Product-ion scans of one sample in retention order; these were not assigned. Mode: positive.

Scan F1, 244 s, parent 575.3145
89.0587:2|133.0840:2|177.1114:1|393.2077:1|437.2382:1|481.2599:2|493.2582:1|525.2858:1|569.3192:1|572.3046:11|572.8077:5|573.3111:4|573.8117:1|575.3138:100

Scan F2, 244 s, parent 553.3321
87.0451:9|89.0588:99|99.0438:4|101.0582:11|102.0664:12|124.0808:7|131.0679:4|133.0839:100|134.0876:9|145.0834:13|175.0956:7|177.1109:29|221.1367:8|239.1503:5

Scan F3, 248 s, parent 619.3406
331.9534:5|351.9590:3|393.9697:11|413.9758:7|415.9715:7|455.9866:9|457.9819:3|475.9930:12|477.9896:17|540.0062:48|558.0166:16|616.3307:9|616.8312:6|619.3403:100

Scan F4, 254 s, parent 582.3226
87.0420:3|89.0586:10|133.0837:12|144.0740:3|177.1103:3|193.0459:3|469.8964:2|558.0139:3|579.3176:4|579.8192:6|582.3223:100

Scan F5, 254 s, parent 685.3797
89.0581:2|133.0849:4|177.1107:2|437.2371:1|481.2622:2|525.2913:1|569.3120:1|613.3398:1|625.3414:1|657.3607:1|682.3718:8|682.8726:6|683.3773:2|685.3801:100

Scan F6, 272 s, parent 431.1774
124.9360:13|185.1132:4|287.0617:12|288.0665:1|425.1616:1|431.1774:100

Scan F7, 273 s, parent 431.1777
124.9363:14|185.1141:5|287.0613:14|288.0635:1|429.1558:1|431.1772:100

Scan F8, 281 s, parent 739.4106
80.9459:2|133.0824:3|737.3875:3|739.4082:100

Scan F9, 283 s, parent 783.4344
783.4363:100

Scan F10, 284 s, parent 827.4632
207.0934:2|215.1277:2|825.4328:2|827.4636:100

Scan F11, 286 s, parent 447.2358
125.0942:10|133.0850:8|189.0439:8|197.1142:15|215.1267:30|216.1292:12|361.1892:8|447.2364:100

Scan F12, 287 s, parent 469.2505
89.0578:11|125.0969:5|177.1100:6|215.0946:8|215.1293:17|237.1051:5|359.1384:7|469.2500:100

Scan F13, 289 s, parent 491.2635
152.0568:7|197.1178:7|215.1270:23|233.0677:6|255.1230:7|265.0773:11|338.2113:5|491.2626:100

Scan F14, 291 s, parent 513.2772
215.1263:9|287.0690:6|513.2772:100

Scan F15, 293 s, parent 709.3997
705.8960:2|706.3958:2|709.3990:100

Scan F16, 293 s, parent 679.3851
177.1072:2|199.1297:5|215.1256:7|259.1616:2|474.7751:2|676.3858:2|677.3755:2|679.3877:100

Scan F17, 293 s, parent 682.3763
89.0580:4|97.0999:2|121.0724:3|133.0835:3|199.1316:8|215.1262:19|679.3876:100|680.3885:49|682.3763:19

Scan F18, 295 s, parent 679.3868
133.0811:4|199.1310:21|489.1934:4|505.1684:6|527.1578:7|528.1447:3|545.1531:3|679.3871:100

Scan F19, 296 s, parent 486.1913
149.0208:100|265.0792:83|352.0142:32

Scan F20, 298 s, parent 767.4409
133.0824:2|177.1120:3|199.1323:9|215.1241:5|765.4371:4|767.4388:100

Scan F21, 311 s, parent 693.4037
89.0581:6|133.0847:4|213.1469:15|214.1489:5|276.9963:4|691.4001:5|693.4028:100

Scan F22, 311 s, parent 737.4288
121.0742:4|213.1487:17|734.4466:4|735.4198:5|737.4301:100

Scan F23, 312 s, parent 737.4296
133.0847:4|213.1459:6|737.4300:100

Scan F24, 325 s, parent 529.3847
123.1155:23|124.1176:6|140.1411:53|141.1454:11|199.1539:5|324.2499:6|342.2603:51|482.3837:64|483.3877:19|484.3810:6|529.3852:100

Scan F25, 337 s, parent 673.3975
137.1313:21|154.1583:14|284.1640:23|301.1931:12|302.1768:10|355.2003:15|372.2265:19|437.3181:10|448.2206:20|449.2068:29|508.3523:9|602.3600:31|603.3611:15|673.3965:100

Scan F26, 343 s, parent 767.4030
137.1304:34|148.0378:10|149.0227:13|154.1571:17|166.0477:11|284.1642:22|301.1891:13|302.1749:33|448.2233:53|449.2124:30|466.2339:30|602.3585:64|603.3635:29|767.4025:100

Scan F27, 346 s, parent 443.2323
399.1694:11|400.1736:3|413.1842:2|443.2322:100

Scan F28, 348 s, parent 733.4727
89.0607:3|323.2562:19|730.4608:4|731.4624:6|733.4714:100

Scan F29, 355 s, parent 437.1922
105.0330:18|137.1307:5|163.0424:5|258.1853:4|303.1173:4|437.1922:100

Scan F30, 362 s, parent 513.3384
171.0620:4|215.0900:7|259.1113:9|287.0621:6|303.1423:18|323.2587:4|510.3059:10|510.8134:9|511.3235:15|513.3378:100

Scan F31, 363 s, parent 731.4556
323.2563:8|729.4297:5|731.4584:100

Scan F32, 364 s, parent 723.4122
137.1299:20|154.1579:15|258.1846:9|284.1647:24|301.1890:9|437.3176:10|448.2237:24|449.2086:15|454.3425:13|558.3672:11|601.3715:10|602.3586:32|603.3651:15|723.4104:100

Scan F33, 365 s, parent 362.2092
95.0831:7|105.0327:64|133.0267:7|134.0319:8|137.1315:38|148.0374:40|149.0231:100|150.0238:14|154.1582:13|165.0658:12|166.0498:23|203.1122:9|284.1625:55|285.1657:12

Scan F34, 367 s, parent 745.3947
745.3951:100

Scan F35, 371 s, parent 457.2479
413.1891:10|414.1885:3|427.1977:1|457.2484:100

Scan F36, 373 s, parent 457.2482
261.1279:1|413.1841:12|414.1856:3|427.2102:1|457.2478:100

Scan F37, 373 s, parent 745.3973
745.3934:100

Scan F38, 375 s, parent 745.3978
574.9744:5|745.3962:100

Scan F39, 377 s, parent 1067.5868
95.0855:3|154.1601:3|302.1759:5|448.2154:5|449.2187:4|466.2296:9|467.2492:3|602.3619:8|603.3632:5|748.4169:3|749.4216:4|766.4232:7|902.5837:4|1067.5880:100

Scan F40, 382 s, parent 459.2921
199.1666:13|457.2448:13|459.2915:100

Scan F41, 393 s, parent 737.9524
89.0601:6|95.0834:3|133.0850:9|177.1098:7|307.2627:23|308.2635:4|734.4357:8|734.7642:3|734.9512:3|735.4454:8|736.4363:3|737.9489:100

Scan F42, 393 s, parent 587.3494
83.0851:5|89.0604:8|133.0822:6|145.0816:6|233.0624:7|307.2638:25|455.9915:9|525.2924:7|558.0166:14|584.3493:12|584.8504:8|585.3461:18|585.6699:10|587.3453:100

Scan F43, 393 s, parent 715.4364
89.0595:7|95.0873:2|101.0575:2|133.0851:9|155.0991:2|177.1116:3|219.1196:2|307.2610:23|308.2677:3|525.2874:2|690.7393:2|712.4202:6|712.9272:4|715.4355:100

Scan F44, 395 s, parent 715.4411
89.0579:3|101.0572:1|133.0849:8|165.1627:1|177.1096:3|221.1330:1|245.2214:1|307.2603:26|308.2649:5|309.2694:1|712.4244:7|712.9268:5|713.4322:3|715.4343:100

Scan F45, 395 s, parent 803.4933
89.0581:4|133.0845:8|175.0947:1|177.1097:4|307.2613:24|308.2673:5|737.4464:2|737.9525:2|738.4536:1|800.4774:6|800.9774:4|801.4756:3|801.9918:1|803.4871:100

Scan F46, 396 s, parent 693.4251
89.0575:4|109.0991:2|133.0844:10|177.1113:4|245.2249:2|307.2615:28|308.2648:5|690.0750:8|690.4109:26|690.7451:9|690.9128:7|691.0853:5|691.4128:4|693.4213:100

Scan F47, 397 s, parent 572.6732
89.0564:12|133.0833:14|149.1273:5|177.1121:6|307.2608:23|308.2659:7|481.2666:6|525.2892:6|556.5750:6|570.6658:15|571.0001:9|572.6700:100

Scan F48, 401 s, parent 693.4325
371.1696:4|693.4388:100

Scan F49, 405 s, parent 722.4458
80.0562:2|89.0591:2|95.0835:3|133.0857:5|144.0759:2|163.1479:2|307.2618:16|308.2664:6|371.1616:3|719.4362:3|720.8922:2|722.4458:100

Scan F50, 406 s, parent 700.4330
89.0580:2|133.0837:6|144.0757:2|177.1114:2|307.2610:11|308.2659:4|644.0179:1|697.4255:3|697.9162:1|700.4301:100

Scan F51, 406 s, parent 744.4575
144.0759:6|307.2647:16|308.2708:7|524.2738:5|678.4217:13|678.9164:10|744.4575:100

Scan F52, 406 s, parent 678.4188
81.0683:1|89.0587:1|133.0816:1|144.0766:1|175.0945:1|177.1104:2|307.2619:13|308.2670:3|351.2914:1|612.3803:1|612.8844:2|675.4039:4|675.9116:2|678.4154:100

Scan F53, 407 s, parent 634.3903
81.0712:1|89.0587:2|133.0828:2|245.2232:1|307.2628:13|308.2625:2|568.3528:2|568.8541:1|577.3358:1|577.8317:1|631.3776:4|631.8782:3|632.3745:1|634.3895:100

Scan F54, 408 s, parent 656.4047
121.1023:2|133.0828:2|177.1132:2|307.2625:12|308.2615:4|436.2240:2|546.3391:2|554.3241:2|568.3580:5|590.3616:7|590.8749:4|653.3995:4|654.3927:2|656.4027:100

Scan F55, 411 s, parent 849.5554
307.2628:1|808.0066:1|847.5298:1|849.5563:100

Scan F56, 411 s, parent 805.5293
307.2544:1|308.2652:1|802.5065:1|803.5137:1|805.5298:100

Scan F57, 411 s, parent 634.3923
133.0843:7|307.2626:9|308.2589:3|568.3641:4|568.8441:6|617.3942:4|630.4290:5|631.4310:36|632.4341:13|634.3909:100

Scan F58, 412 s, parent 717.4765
199.1264:1|717.4768:100

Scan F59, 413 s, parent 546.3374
89.0603:4|133.0854:5|227.1996:5|293.1442:4|307.2587:26|308.2658:9|429.2759:4|494.0031:5|529.3343:5|542.3669:6|543.3783:100|543.8308:7|544.3798:20|546.3380:83

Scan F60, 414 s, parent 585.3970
133.0874:2|177.1087:1|227.2003:10|228.2053:2|471.2875:1|558.0178:5|585.3974:100

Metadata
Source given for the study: Marine Sediment
Instrument: impact
Study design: Marine reef sediment samples were extracted with methanol and profiled by untargeted LC-MS/MS for a molecular networking survey. No experimental treatment groups are defined; samples are environmental sediments with solvent blanks and standard mixes.
Material: marine reef sediment
Method: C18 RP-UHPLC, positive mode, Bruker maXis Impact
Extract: 50% methanol
Project: SEED Sediment Samples Dec 2018
